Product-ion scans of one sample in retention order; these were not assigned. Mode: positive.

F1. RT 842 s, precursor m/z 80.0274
M/Z	rel. int. (%)
53.039	1.1
62.010	8.2
62.014	22.4
62.990	1.3
63.018	2.1
63.022	5.1
63.998	37.3
64.997	24.7
65.001	31.0
80.025	100.0

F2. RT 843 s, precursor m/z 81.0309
M/Z	rel. int. (%)
61.011	1.5
63.007	36.1
64.014	8.4
64.986	3.8
65.994	100.0

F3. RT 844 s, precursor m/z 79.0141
M/Z	rel. int. (%)
61.011	34.6
62.019	8.3
62.990	3.8
63.998	100.0

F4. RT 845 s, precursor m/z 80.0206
M/Z	rel. int. (%)
53.039	1.1
62.010	8.1
62.014	22.0
62.990	1.1
63.018	2.0
63.022	5.1
63.998	36.3
64.997	23.7
65.001	29.7
80.022	36.9
80.025	100.0

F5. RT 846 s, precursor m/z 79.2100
M/Z	rel. int. (%)
61.011	33.3
62.019	8.2
62.990	3.4
63.998	100.0

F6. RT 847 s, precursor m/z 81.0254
M/Z	rel. int. (%)
61.011	1.5
63.007	36.6
64.014	8.7
64.986	3.7
65.994	100.0

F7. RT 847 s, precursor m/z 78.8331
M/Z	rel. int. (%)
61.011	34.3
62.019	8.7
62.990	3.4
63.998	100.0

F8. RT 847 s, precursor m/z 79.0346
M/Z	rel. int. (%)
61.011	34.2
62.019	8.5
62.990	3.6
63.998	100.0

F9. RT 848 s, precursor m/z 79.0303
M/Z	rel. int. (%)
61.011	32.7
62.019	8.1
62.990	3.8
63.998	100.0

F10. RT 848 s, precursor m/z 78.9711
M/Z	rel. int. (%)
61.011	34.2
62.019	8.4
62.990	3.5
63.998	100.0

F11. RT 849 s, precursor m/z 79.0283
M/Z	rel. int. (%)
61.011	33.9
62.019	8.4
62.990	3.7
63.998	100.0

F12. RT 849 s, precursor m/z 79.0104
M/Z	rel. int. (%)
61.011	33.8
62.019	8.4
62.990	3.5
63.998	100.0

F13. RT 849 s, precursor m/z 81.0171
M/Z	rel. int. (%)
61.011	1.0
63.007	22.2
64.014	5.2
64.986	2.2
65.994	61.3
81.017	100.0

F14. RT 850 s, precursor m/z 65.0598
M/Z	rel. int. (%)
63.751	4.3
64.986	100.0
64.997	27.6
65.001	43.9
65.006	14.0
65.039	21.0

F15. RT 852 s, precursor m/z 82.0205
M/Z	rel. int. (%)
62.014	0.9
63.007	0.6
64.010	20.7
64.986	1.2
65.018	4.6
65.994	31.9
66.997	26.3
80.058	1.1
82.020	100.0

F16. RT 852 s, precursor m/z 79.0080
M/Z	rel. int. (%)
61.011	33.8
62.019	8.4
62.990	3.8
63.998	100.0

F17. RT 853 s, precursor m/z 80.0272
M/Z	rel. int. (%)
53.039	1.2
62.010	8.3
62.014	21.6
62.990	1.2
63.018	1.8
63.022	4.8
63.998	36.2
64.997	24.2
65.001	30.0
80.025	100.0

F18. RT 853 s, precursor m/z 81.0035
M/Z	rel. int. (%)
61.011	1.5
63.007	35.9
64.014	8.5
64.986	3.5
65.994	100.0

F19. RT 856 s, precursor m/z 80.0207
M/Z	rel. int. (%)
53.039	1.2
62.010	8.3
62.014	22.5
62.990	1.1
63.018	1.9
63.022	5.0
63.998	35.3
64.997	24.0
65.001	29.7
80.022	37.0
80.025	100.0

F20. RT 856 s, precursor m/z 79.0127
M/Z	rel. int. (%)
61.011	33.5
62.019	8.3
62.990	3.7
63.998	100.0

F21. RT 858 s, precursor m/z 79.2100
M/Z	rel. int. (%)
61.011	34.4
62.019	8.3
62.990	3.7
63.998	100.0

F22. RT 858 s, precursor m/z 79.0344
M/Z	rel. int. (%)
61.011	33.8
62.019	8.3
62.990	3.7
63.998	100.0

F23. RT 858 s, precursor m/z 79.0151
M/Z	rel. int. (%)
61.011	34.0
62.019	8.4
62.990	3.7
63.998	100.0

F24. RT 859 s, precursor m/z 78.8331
M/Z	rel. int. (%)
61.011	33.9
62.019	8.3
62.990	3.5
63.998	100.0

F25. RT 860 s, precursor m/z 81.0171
M/Z	rel. int. (%)
61.011	0.9
63.007	21.6
64.014	5.3
64.986	2.2
65.994	60.2
81.017	100.0

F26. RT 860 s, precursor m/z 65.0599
M/Z	rel. int. (%)
50.708	95.6
56.416	100.0

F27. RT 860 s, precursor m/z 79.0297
M/Z	rel. int. (%)
61.011	33.9
62.019	8.1
62.990	3.7
63.998	100.0

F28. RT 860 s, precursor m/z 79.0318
M/Z	rel. int. (%)
61.011	33.4
62.019	8.2
62.990	3.5
63.998	100.0

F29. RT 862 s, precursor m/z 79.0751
M/Z	rel. int. (%)
61.011	34.2
62.019	8.7
62.990	3.6
63.998	100.0

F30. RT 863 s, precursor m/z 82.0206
M/Z	rel. int. (%)
62.014	0.9
64.010	20.3
64.986	1.1
65.018	4.3
65.994	32.1
66.997	26.8
80.058	1.0
82.021	100.0

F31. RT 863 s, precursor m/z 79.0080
M/Z	rel. int. (%)
61.011	34.6
62.019	8.3
62.990	3.6
63.998	100.0

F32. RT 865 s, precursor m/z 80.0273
M/Z	rel. int. (%)
53.039	1.3
62.010	8.2
62.014	22.1
62.990	1.3
63.018	1.9
63.022	5.1
63.998	36.4
64.997	24.2
65.001	30.1
80.025	100.0

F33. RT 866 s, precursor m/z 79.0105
M/Z	rel. int. (%)
61.011	34.2
62.019	8.2
62.990	3.6
63.998	100.0

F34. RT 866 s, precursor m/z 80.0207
M/Z	rel. int. (%)
53.039	1.2
62.010	8.2
62.014	21.8
62.990	1.1
63.018	1.8
63.022	4.9
63.998	35.2
64.997	23.4
65.001	29.9
80.022	37.9
80.025	100.0

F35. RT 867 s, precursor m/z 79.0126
M/Z	rel. int. (%)
61.011	33.0
62.019	8.1
62.990	3.3
63.998	100.0

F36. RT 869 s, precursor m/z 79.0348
M/Z	rel. int. (%)
61.011	34.2
62.019	8.5
62.990	3.5
63.998	100.0

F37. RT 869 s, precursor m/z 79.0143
M/Z	rel. int. (%)
61.011	33.3
62.019	8.2
62.990	3.7
63.998	100.0

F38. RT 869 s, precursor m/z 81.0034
M/Z	rel. int. (%)
61.011	1.5
63.007	35.5
64.014	8.2
64.986	3.4
65.994	100.0

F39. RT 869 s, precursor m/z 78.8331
M/Z	rel. int. (%)
61.011	33.9
62.019	8.3
62.990	3.5
63.998	100.0

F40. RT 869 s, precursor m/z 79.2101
M/Z	rel. int. (%)
61.011	34.0
62.019	8.2
62.990	3.4
63.998	100.0

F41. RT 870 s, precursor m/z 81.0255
M/Z	rel. int. (%)
61.011	1.5
63.007	35.9
64.014	8.3
64.986	3.5
65.994	100.0

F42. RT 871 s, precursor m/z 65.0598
M/Z	rel. int. (%)
56.915	87.9
59.022	81.4
60.539	93.6
62.215	100.0

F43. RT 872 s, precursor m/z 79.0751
M/Z	rel. int. (%)
61.011	34.5
62.019	8.1
62.990	3.3
63.998	100.0

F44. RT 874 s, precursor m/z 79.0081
M/Z	rel. int. (%)
61.011	33.7
62.019	8.3
62.990	3.6
63.998	100.0

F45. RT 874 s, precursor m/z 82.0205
M/Z	rel. int. (%)
62.014	0.8
63.007	0.5
64.010	21.1
64.986	1.0
65.018	4.2
65.994	32.5
66.997	26.5
80.058	1.1
82.021	100.0

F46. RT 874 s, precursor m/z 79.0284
M/Z	rel. int. (%)
61.011	33.9
62.019	8.1
62.990	3.6
63.998	100.0

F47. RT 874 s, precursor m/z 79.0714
M/Z	rel. int. (%)
61.011	33.6
62.019	8.6
62.990	3.7
63.998	100.0

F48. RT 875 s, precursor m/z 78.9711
M/Z	rel. int. (%)
61.011	33.9
62.019	8.2
62.990	3.6
63.998	100.0

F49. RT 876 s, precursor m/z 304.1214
M/Z	rel. int. (%)
86.096	2.2
122.060	4.0
138.091	4.2
164.071	4.9
175.039	2.9
190.086	2.3
202.085	2.4
203.070	10.6
207.226	4.9
216.102	2.8
230.117	5.8
243.102	2.3
244.096	3.6
258.112	100.0
258.131	23.5
258.148	4.7
286.107	19.4
286.125	2.7
286.145	7.5
286.180	4.0
286.217	2.1
304.118	41.5

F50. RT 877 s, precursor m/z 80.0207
M/Z	rel. int. (%)
53.039	1.1
62.010	8.3
62.014	21.6
62.990	1.2
63.018	1.9
63.022	4.8
63.998	35.6
64.997	23.2
65.001	29.1
80.022	37.1
80.025	100.0

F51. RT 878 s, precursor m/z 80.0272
M/Z	rel. int. (%)
53.039	1.2
62.010	8.4
62.014	21.7
62.990	1.2
63.018	1.9
63.022	5.2
63.998	36.2
64.997	24.3
65.001	30.6
80.025	100.0

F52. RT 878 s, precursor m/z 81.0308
M/Z	rel. int. (%)
61.011	1.5
63.007	36.3
64.014	8.2
64.986	3.4
65.994	100.0

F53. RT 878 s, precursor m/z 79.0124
M/Z	rel. int. (%)
61.011	34.3
62.019	8.4
62.990	3.6
63.998	100.0

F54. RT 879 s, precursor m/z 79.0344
M/Z	rel. int. (%)
61.011	34.3
62.019	8.4
62.990	3.4
63.998	100.0

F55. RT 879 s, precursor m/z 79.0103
M/Z	rel. int. (%)
61.011	32.8
62.019	8.4
62.990	3.7
63.998	100.0

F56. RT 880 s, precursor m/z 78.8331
M/Z	rel. int. (%)
61.011	34.0
62.019	8.6
62.990	3.7
63.998	100.0

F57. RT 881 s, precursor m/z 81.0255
M/Z	rel. int. (%)
61.011	1.7
63.007	36.0
64.014	8.7
64.986	3.6
65.994	100.0

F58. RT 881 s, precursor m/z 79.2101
M/Z	rel. int. (%)
61.011	33.9
62.019	8.6
62.990	3.8
63.998	100.0

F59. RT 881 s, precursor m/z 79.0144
M/Z	rel. int. (%)
61.011	34.6
62.019	8.4
62.990	3.6
63.998	100.0

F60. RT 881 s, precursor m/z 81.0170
M/Z	rel. int. (%)
61.011	0.8
63.007	21.6
64.014	5.1
64.986	2.2
65.994	60.6
81.017	100.0

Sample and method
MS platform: Q Exactive HF
Sample: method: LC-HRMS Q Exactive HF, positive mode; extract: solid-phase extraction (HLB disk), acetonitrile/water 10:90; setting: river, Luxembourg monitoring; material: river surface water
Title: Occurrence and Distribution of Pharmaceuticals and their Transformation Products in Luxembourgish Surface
